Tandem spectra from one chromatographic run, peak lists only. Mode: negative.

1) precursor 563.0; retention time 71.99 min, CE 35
{"data": [[285.1, 19], [365.5, 18], [383.1, 69], [399.3, 20], [412.3, 23], [414.3, 12], [425.4, 15], [442.4, 15], [455.5, 19], [465.6, 14], [467.5, 16], [501.6, 14], [503.5, 12], [516.4, 43], [521.0, 39], [524.1, 29], [527.3, 36], [535.0, 15], [537.1, 26], [542.5, 45], [543.1, 20], [545.2, 100]]}

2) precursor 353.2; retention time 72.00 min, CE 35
{"data": [[215.3, 4], [259.3, 16], [271.2, 3], [293.3, 5], [307.2, 7], [308.8, 9], [309.4, 25], [311.1, 5], [335.3, 100], [337.3, 16], [338.6, 2]]}

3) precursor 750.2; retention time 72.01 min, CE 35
{"data": [[317.3, 27], [361.7, 100], [364.5, 35], [391.4, 63], [420.3, 17], [424.4, 21], [461.4, 18], [489.7, 22], [497.4, 44], [503.3, 36], [515.4, 50], [557.4, 17], [578.8, 18], [580.1, 18], [586.3, 27], [588.9, 51], [603.6, 71], [659.1, 30], [671.4, 17], [675.8, 15], [687.5, 47], [703.8, 94]]}

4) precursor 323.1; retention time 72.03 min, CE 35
{"data": [[101.0, 21], [112.9, 28], [118.8, 7], [125.0, 8], [131.0, 5], [143.0, 25], [158.9, 4], [161.0, 100], [167.0, 4], [179.1, 10], [184.9, 3], [203.1, 16], [215.0, 5], [221.0, 20], [233.0, 70], [235.2, 6], [263.2, 3], [275.2, 5], [277.2, 3], [279.2, 9], [293.2, 5], [305.2, 40]]}

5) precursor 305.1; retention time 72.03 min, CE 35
{"data": [[97.0, 2], [101.1, 3], [112.9, 3], [124.9, 8], [127.1, 4], [139.0, 3], [143.0, 12], [161.0, 7], [167.0, 3], [179.0, 5], [185.0, 3], [197.1, 5], [208.9, 3], [215.0, 6], [227.2, 3], [259.1, 2], [261.1, 6], [275.2, 3], [277.1, 5], [285.2, 3], [286.3, 100], [287.2, 49]]}

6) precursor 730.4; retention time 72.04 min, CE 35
{"data": [[650.5, 100], [694.3, 18]]}

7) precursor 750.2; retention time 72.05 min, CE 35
{"data": [[361.4, 12], [450.5, 17], [461.2, 48], [493.5, 26], [500.1, 10], [596.7, 12], [607.3, 23], [630.1, 16], [668.8, 14], [686.1, 86], [703.8, 29], [705.1, 100], [706.2, 18], [707.9, 10], [711.5, 17], [714.1, 38], [731.8, 17], [732.8, 12]]}

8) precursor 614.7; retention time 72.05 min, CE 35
{"data": [[240.0, 45], [284.9, 32], [356.3, 37], [387.5, 35], [425.2, 18], [452.4, 38], [494.1, 19], [497.4, 21], [510.4, 24], [513.3, 21], [530.2, 39], [547.1, 26], [549.0, 36], [568.1, 100], [569.5, 73], [572.6, 24], [582.1, 86], [584.3, 28], [585.4, 50], [596.0, 28], [597.3, 49], [614.5, 30]]}

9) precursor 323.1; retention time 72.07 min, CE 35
{"data": [[97.0, 4], [100.9, 20], [113.0, 31], [118.9, 9], [125.1, 7], [130.9, 10], [143.0, 30], [160.9, 99], [166.9, 5], [179.0, 16], [202.0, 4], [203.0, 15], [215.1, 4], [221.0, 26], [233.1, 100], [235.2, 9], [263.2, 8], [275.2, 6], [277.0, 5], [279.2, 12], [293.1, 5], [305.1, 68]]}

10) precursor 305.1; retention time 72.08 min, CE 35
{"data": [[97.1, 4], [100.9, 6], [113.0, 8], [118.9, 3], [125.0, 6], [127.0, 3], [130.8, 3], [143.0, 26], [161.1, 8], [167.2, 4], [179.0, 4], [185.0, 4], [199.0, 3], [214.9, 9], [245.0, 3], [258.5, 2], [259.7, 3], [261.2, 11], [275.1, 3], [277.1, 4], [286.3, 100], [287.3, 43]]}

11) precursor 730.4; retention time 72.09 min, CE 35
{"data": [[650.6, 100], [694.3, 15]]}

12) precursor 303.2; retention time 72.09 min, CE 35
{"data": [[285.2, 100], [287.3, 3]]}

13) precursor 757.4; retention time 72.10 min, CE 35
{"data": [[650.5, 100], [694.2, 15]]}

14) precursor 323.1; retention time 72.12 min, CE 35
{"data": [[100.9, 22], [112.9, 32], [119.0, 5], [125.0, 5], [130.7, 4], [143.0, 24], [161.0, 100], [167.1, 5], [179.0, 17], [185.1, 4], [203.0, 15], [215.0, 5], [221.1, 20], [233.1, 76], [235.1, 6], [250.8, 4], [263.2, 4], [275.1, 6], [277.1, 8], [279.2, 7], [293.2, 5], [305.2, 51]]}

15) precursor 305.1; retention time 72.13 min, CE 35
{"data": [[99.0, 3], [101.0, 4], [113.0, 5], [125.0, 8], [127.1, 3], [130.8, 3], [143.0, 17], [155.0, 3], [158.8, 3], [161.1, 12], [167.1, 3], [179.1, 8], [197.1, 4], [215.0, 4], [239.1, 4], [243.2, 5], [245.1, 3], [261.2, 4], [275.1, 8], [286.2, 100], [287.3, 56], [288.3, 5]]}

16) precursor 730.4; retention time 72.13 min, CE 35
{"data": [[650.6, 100], [694.4, 16]]}

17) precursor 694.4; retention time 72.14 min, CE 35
{"data": [[433.1, 3], [504.2, 2], [512.0, 2], [525.2, 6], [532.2, 2], [547.7, 4], [577.3, 3], [648.4, 5], [650.6, 100], [671.5, 2], [676.2, 2]]}

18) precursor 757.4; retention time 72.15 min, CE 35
{"data": [[650.6, 100], [694.3, 12]]}

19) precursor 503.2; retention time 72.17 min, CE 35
{"data": [[160.9, 10], [179.1, 49], [221.0, 36], [250.3, 6], [262.8, 31], [279.4, 7], [305.3, 8], [323.3, 100], [339.5, 11], [341.3, 19], [398.9, 8], [412.5, 13], [413.3, 12], [428.6, 6], [443.2, 17], [453.5, 21], [454.5, 48], [457.1, 55], [459.2, 39], [467.1, 17], [472.6, 18], [485.0, 41]]}

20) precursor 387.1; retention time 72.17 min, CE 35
{"data": [[176.7, 3], [179.0, 2], [183.3, 5], [200.9, 5], [243.0, 3], [256.9, 2], [259.3, 3], [311.1, 2], [315.4, 5], [317.3, 2], [319.0, 3], [322.8, 4], [325.2, 3], [341.1, 100], [342.4, 12], [343.3, 9], [351.3, 4], [359.3, 3], [364.9, 3], [368.2, 14], [369.2, 31], [371.5, 5]]}

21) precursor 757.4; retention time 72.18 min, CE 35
{"data": [[650.5, 100], [694.3, 19]]}

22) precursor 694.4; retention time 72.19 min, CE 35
{"data": [[650.6, 100]]}

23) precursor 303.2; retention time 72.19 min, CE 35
{"data": [[285.2, 100], [287.2, 3]]}

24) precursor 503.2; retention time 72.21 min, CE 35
{"data": [[161.0, 27], [179.1, 25], [221.2, 16], [263.1, 11], [283.4, 6], [303.5, 6], [323.2, 100], [341.1, 41], [350.0, 11], [378.7, 8], [383.2, 14], [427.6, 9], [439.1, 7], [441.5, 14], [454.3, 71], [455.3, 10], [457.2, 18], [459.4, 24], [472.4, 15], [473.5, 15], [484.5, 8], [485.3, 15]]}

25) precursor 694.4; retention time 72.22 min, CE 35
{"data": [[650.6, 100], [676.1, 3], [680.0, 4]]}

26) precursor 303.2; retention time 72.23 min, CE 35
{"data": [[285.2, 100]]}

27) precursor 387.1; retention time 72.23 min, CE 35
{"data": [[178.9, 3], [213.1, 3], [221.2, 2], [231.3, 3], [243.3, 3], [266.7, 4], [307.4, 3], [327.2, 2], [341.2, 100], [342.1, 2], [343.1, 5], [345.2, 3], [351.4, 2], [359.0, 2], [368.3, 4], [369.3, 27], [371.5, 3], [372.3, 3]]}

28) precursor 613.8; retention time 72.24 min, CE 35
{"data": [[179.1, 10], [222.9, 14], [283.2, 21], [374.3, 24], [402.0, 6], [454.0, 16], [467.3, 20], [469.9, 26], [487.4, 14], [493.3, 40], [497.3, 40], [518.6, 13], [541.1, 11], [567.4, 21], [568.2, 28], [569.3, 7], [578.1, 34], [581.0, 9], [593.1, 18], [595.4, 100], [596.3, 10], [597.1, 30]]}

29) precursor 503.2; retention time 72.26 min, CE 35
{"data": [[160.9, 35], [179.0, 10], [221.1, 15], [262.6, 19], [279.2, 10], [280.9, 7], [289.2, 10], [297.5, 8], [323.2, 92], [341.0, 48], [410.5, 14], [413.2, 21], [440.6, 16], [454.4, 100], [455.4, 41], [459.4, 39], [467.3, 26], [472.6, 33], [479.8, 8], [484.6, 43], [485.4, 18], [486.6, 7]]}

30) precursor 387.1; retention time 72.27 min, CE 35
{"data": [[192.9, 5], [259.2, 3], [272.3, 4], [278.9, 3], [291.1, 3], [295.6, 4], [319.0, 3], [323.0, 8], [324.5, 4], [340.5, 7], [341.2, 100], [342.0, 2], [342.9, 12], [350.9, 5], [351.6, 4], [352.2, 3], [356.3, 3], [359.4, 2], [368.2, 10], [369.3, 46], [370.3, 4], [371.5, 10]]}

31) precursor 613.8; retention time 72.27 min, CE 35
{"data": [[283.0, 21], [341.7, 25], [379.3, 34], [427.7, 26], [457.3, 28], [458.2, 29], [477.2, 42], [508.6, 37], [522.9, 27], [525.4, 29], [540.4, 68], [542.4, 49], [553.1, 32], [567.5, 42], [568.3, 36], [569.3, 100], [570.4, 33], [575.4, 30], [585.6, 23], [595.4, 33], [596.3, 58], [597.6, 38]]}

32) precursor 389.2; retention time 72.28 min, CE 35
{"data": [[187.0, 7], [215.1, 7], [219.1, 21], [227.0, 7], [233.1, 12], [247.3, 20], [261.2, 13], [270.7, 7], [275.3, 20], [289.2, 12], [303.2, 22], [305.1, 14], [312.8, 10], [329.5, 13], [343.3, 41], [345.1, 19], [351.0, 11], [353.3, 27], [359.6, 8], [370.4, 15], [371.3, 100], [372.2, 8]]}

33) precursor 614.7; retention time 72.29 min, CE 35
{"data": [[236.9, 62], [274.3, 38], [318.0, 49], [325.4, 53], [333.4, 43], [408.2, 92], [458.1, 36], [465.3, 44], [477.9, 37], [485.9, 64], [488.1, 39], [496.2, 39], [527.6, 51], [530.4, 77], [539.4, 55], [567.9, 42], [572.8, 43], [579.6, 40], [595.1, 41], [596.2, 91], [597.8, 100], [614.8, 84]]}

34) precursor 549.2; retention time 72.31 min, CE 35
{"data": [[216.1, 2], [353.3, 3], [367.2, 3], [387.3, 5], [396.4, 2], [465.1, 3], [501.1, 2], [503.3, 100], [505.6, 4], [531.4, 14]]}

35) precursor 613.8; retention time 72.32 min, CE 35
{"data": [[234.3, 55], [257.1, 18], [283.7, 37], [314.4, 96], [347.4, 26], [384.4, 65], [397.3, 42], [415.1, 100], [455.0, 20], [469.0, 21], [483.5, 30], [524.2, 29], [531.5, 19], [537.5, 46], [544.3, 30], [554.3, 18], [566.7, 17], [567.6, 37], [584.3, 24], [596.1, 62], [601.1, 29], [605.0, 30]]}

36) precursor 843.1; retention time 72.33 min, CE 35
{"data": [[411.5, 11], [494.4, 33], [535.8, 25], [644.8, 15], [650.5, 41], [798.4, 18], [809.7, 100], [819.4, 20], [824.4, 34]]}

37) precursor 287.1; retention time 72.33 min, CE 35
{"data": [[97.0, 4], [100.9, 7], [124.9, 33], [127.2, 4], [143.1, 12], [158.9, 3], [161.0, 13], [166.9, 5], [179.0, 17], [196.9, 6], [225.1, 8], [227.2, 8], [241.1, 9], [242.0, 9], [243.1, 9], [251.1, 12], [253.2, 5], [256.8, 5], [257.7, 3], [267.2, 4], [269.1, 100], [270.1, 9]]}

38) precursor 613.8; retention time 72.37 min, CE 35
{"data": [[213.3, 43], [225.2, 24], [251.1, 14], [297.1, 18], [334.2, 12], [355.2, 20], [377.4, 13], [406.9, 20], [433.0, 10], [467.4, 36], [493.2, 41], [515.8, 10], [525.1, 22], [537.4, 12], [545.9, 17], [567.5, 64], [569.7, 20], [577.4, 58], [581.4, 49], [582.8, 21], [595.4, 100], [596.2, 14]]}

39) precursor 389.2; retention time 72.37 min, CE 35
{"data": [[129.1, 6], [161.3, 10], [173.0, 7], [221.4, 8], [227.2, 7], [233.1, 9], [247.1, 24], [261.2, 12], [275.1, 15], [289.2, 25], [293.0, 10], [294.0, 6], [295.2, 6], [303.5, 19], [313.2, 7], [327.2, 12], [329.4, 16], [343.1, 21], [345.4, 8], [353.4, 14], [358.9, 7], [371.3, 100]]}

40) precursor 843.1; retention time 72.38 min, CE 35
{"data": [[338.5, 100], [493.5, 23], [501.5, 36], [723.0, 59], [750.9, 32], [781.0, 54], [789.6, 32], [796.6, 81], [800.8, 27], [821.1, 35], [824.8, 16]]}

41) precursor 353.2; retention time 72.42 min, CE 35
{"data": [[191.0, 2], [257.4, 2], [259.4, 8], [291.3, 9], [293.1, 3], [307.1, 11], [309.3, 51], [311.5, 2], [317.2, 11], [325.2, 2], [335.3, 100], [337.2, 15]]}

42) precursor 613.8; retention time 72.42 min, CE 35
{"data": [[227.0, 12], [239.6, 13], [253.5, 44], [292.1, 32], [301.2, 14], [311.2, 12], [344.9, 44], [394.3, 36], [404.2, 22], [405.9, 13], [426.0, 33], [434.1, 22], [451.4, 100], [514.4, 20], [517.9, 33], [546.4, 33], [554.5, 46], [567.0, 32], [569.7, 78], [570.7, 17], [575.2, 13], [578.2, 22]]}

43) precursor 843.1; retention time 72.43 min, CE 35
{"data": [[299.2, 10], [389.0, 22], [431.3, 34], [525.6, 21], [551.3, 18], [634.3, 43], [689.6, 11], [723.1, 28], [729.1, 22], [743.6, 19], [752.7, 77], [794.2, 29], [796.3, 32], [797.3, 20], [798.3, 19], [799.5, 66], [807.2, 60], [825.0, 100], [826.0, 18]]}

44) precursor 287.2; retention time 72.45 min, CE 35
{"data": [[125.0, 4], [179.0, 3], [197.2, 3], [223.2, 2], [225.1, 6], [227.3, 4], [241.2, 4], [243.2, 4], [251.4, 6], [265.3, 3], [267.3, 8], [269.2, 100], [270.4, 3]]}

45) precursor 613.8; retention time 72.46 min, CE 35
{"data": [[255.0, 18], [270.9, 29], [287.2, 31], [355.8, 16], [407.5, 13], [451.2, 12], [456.2, 52], [464.3, 20], [473.0, 23], [484.2, 30], [494.2, 27], [517.2, 39], [523.0, 20], [550.3, 27], [553.7, 11], [567.3, 58], [568.1, 29], [590.8, 12], [595.3, 100], [596.1, 47], [597.1, 15], [598.8, 16]]}

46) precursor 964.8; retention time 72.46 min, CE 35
{"data": [[667.0, 54], [784.1, 23], [884.8, 100], [960.1, 28], [964.9, 61]]}

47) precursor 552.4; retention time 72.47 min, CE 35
{"data": [[219.8, 27], [222.0, 41], [252.1, 25], [256.2, 28], [266.2, 24], [272.1, 20], [312.2, 27], [346.4, 42], [349.9, 29], [401.0, 23], [485.5, 62], [487.8, 60], [492.4, 56], [503.8, 42], [506.1, 100], [508.0, 26], [509.0, 46], [516.1, 34], [516.7, 58], [534.2, 71], [535.2, 23], [548.9, 42]]}

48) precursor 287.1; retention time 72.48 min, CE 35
{"data": [[125.0, 5], [178.9, 2], [197.3, 3], [223.2, 3], [225.2, 7], [227.2, 4], [239.3, 2], [241.2, 8], [243.2, 2], [249.2, 2], [251.3, 5], [265.2, 6], [267.3, 8], [269.2, 100], [271.3, 3]]}

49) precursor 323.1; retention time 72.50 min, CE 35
{"data": [[100.9, 21], [113.0, 21], [118.9, 5], [125.0, 3], [130.9, 3], [143.0, 20], [155.0, 3], [161.0, 100], [166.9, 5], [179.0, 18], [203.0, 15], [221.1, 14], [233.0, 69], [235.1, 8], [251.0, 2], [263.1, 3], [275.1, 5], [277.1, 5], [279.2, 3], [287.3, 3], [293.1, 7], [305.2, 39]]}

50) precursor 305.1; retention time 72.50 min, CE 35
{"data": [[97.0, 3], [110.9, 2], [112.9, 4], [125.1, 4], [127.0, 6], [129.0, 2], [143.0, 13], [153.0, 2], [159.0, 2], [161.1, 8], [184.9, 3], [197.0, 5], [215.0, 7], [259.0, 3], [261.2, 8], [275.0, 3], [277.1, 3], [285.2, 3], [286.2, 100], [287.3, 50]]}

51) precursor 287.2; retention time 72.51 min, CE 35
{"data": [[124.9, 3], [197.2, 4], [225.3, 6], [227.2, 3], [241.2, 4], [243.1, 2], [251.3, 5], [265.2, 4], [267.3, 9], [269.2, 100]]}

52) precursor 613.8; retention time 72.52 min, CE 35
{"data": [[271.4, 9], [276.9, 14], [314.1, 11], [355.2, 10], [406.3, 15], [433.7, 17], [448.4, 8], [486.4, 8], [493.3, 12], [494.1, 42], [541.8, 20], [546.2, 8], [547.0, 17], [551.5, 10], [566.9, 70], [567.6, 15], [569.3, 100], [570.2, 14], [583.4, 10], [595.1, 12], [596.3, 15], [608.7, 10]]}

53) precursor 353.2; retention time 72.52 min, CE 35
{"data": [[195.3, 2], [207.3, 2], [217.2, 2], [257.4, 3], [259.3, 9], [265.4, 5], [291.4, 5], [307.2, 10], [309.2, 60], [311.2, 4], [317.1, 3], [335.4, 100], [337.3, 21], [338.2, 5]]}

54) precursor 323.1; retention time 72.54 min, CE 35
{"data": [[101.0, 24], [113.0, 24], [119.0, 5], [125.0, 6], [130.8, 4], [143.0, 22], [155.0, 4], [161.0, 100], [167.1, 4], [179.0, 11], [197.0, 3], [203.2, 8], [215.0, 4], [221.0, 15], [233.0, 72], [235.1, 9], [245.2, 2], [263.1, 8], [275.1, 4], [279.2, 8], [293.1, 7], [305.2, 38]]}

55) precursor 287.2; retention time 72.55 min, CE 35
{"data": [[197.1, 5], [225.2, 7], [227.3, 2], [241.2, 5], [251.3, 4], [265.3, 4], [267.3, 8], [269.2, 100], [271.3, 3]]}

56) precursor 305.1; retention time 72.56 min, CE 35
{"data": [[113.0, 7], [119.0, 2], [125.0, 6], [127.0, 5], [143.1, 21], [161.0, 13], [167.2, 3], [178.9, 2], [197.0, 5], [203.1, 2], [215.1, 7], [231.2, 4], [243.0, 2], [261.3, 8], [269.1, 3], [274.6, 2], [275.3, 4], [277.2, 3], [286.2, 100], [287.2, 41]]}

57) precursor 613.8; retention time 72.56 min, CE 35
{"data": [[248.0, 15], [274.0, 16], [385.1, 15], [405.0, 65], [415.4, 36], [424.1, 12], [438.0, 24], [488.4, 12], [511.3, 16], [524.0, 16], [525.2, 17], [526.5, 12], [555.3, 28], [566.9, 31], [567.7, 23], [570.3, 23], [577.5, 22], [581.1, 30], [584.6, 45], [595.0, 43], [596.3, 100], [598.3, 19]]}

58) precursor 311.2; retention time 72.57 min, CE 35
{"data": [[159.3, 2], [170.1, 6], [183.0, 100], [184.0, 11], [197.1, 5], [198.0, 6], [209.2, 3], [212.2, 3], [223.2, 5], [235.3, 4], [240.2, 3], [247.3, 6], [249.4, 28], [253.2, 3], [267.3, 31], [275.4, 3], [291.5, 3], [293.2, 61], [294.2, 4], [295.4, 5], [311.3, 16]]}

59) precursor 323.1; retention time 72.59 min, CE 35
{"data": [[101.0, 27], [112.9, 28], [119.0, 6], [125.0, 4], [130.8, 5], [142.9, 30], [154.9, 3], [161.0, 100], [167.0, 3], [179.0, 12], [203.0, 14], [221.1, 15], [233.1, 83], [235.1, 10], [251.2, 4], [263.2, 4], [275.2, 11], [277.2, 3], [279.2, 4], [287.1, 3], [293.0, 11], [305.1, 52]]}

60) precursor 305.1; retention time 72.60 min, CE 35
{"data": [[89.0, 2], [96.8, 3], [100.9, 6], [113.0, 3], [115.0, 3], [125.0, 5], [127.0, 9], [138.9, 2], [143.0, 16], [152.8, 3], [159.1, 2], [161.0, 4], [179.1, 2], [215.1, 8], [221.1, 2], [226.5, 3], [233.0, 4], [259.1, 4], [261.2, 9], [277.1, 7], [286.3, 100], [287.3, 48]]}

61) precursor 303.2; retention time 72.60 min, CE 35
{"data": [[285.2, 100], [287.3, 3]]}

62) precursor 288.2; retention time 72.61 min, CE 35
{"data": [[197.2, 2], [213.5, 2], [224.4, 2], [225.3, 5], [226.2, 6], [228.3, 2], [241.2, 3], [242.2, 5], [244.8, 3], [249.3, 3], [252.3, 4], [266.3, 3], [267.1, 6], [268.2, 13], [269.2, 47], [270.2, 100], [271.2, 3], [272.3, 6], [283.4, 4]]}

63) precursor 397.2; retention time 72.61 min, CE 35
{"data": [[309.3, 11], [323.2, 22], [325.5, 2], [335.3, 100], [351.1, 32], [353.3, 40], [379.5, 6]]}

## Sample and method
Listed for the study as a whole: food metagenome, blank sample
MS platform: LTQ-FT (Thermo Fisher Scientific)
Sample: organism: food metagenome; food: Honey
Dataset: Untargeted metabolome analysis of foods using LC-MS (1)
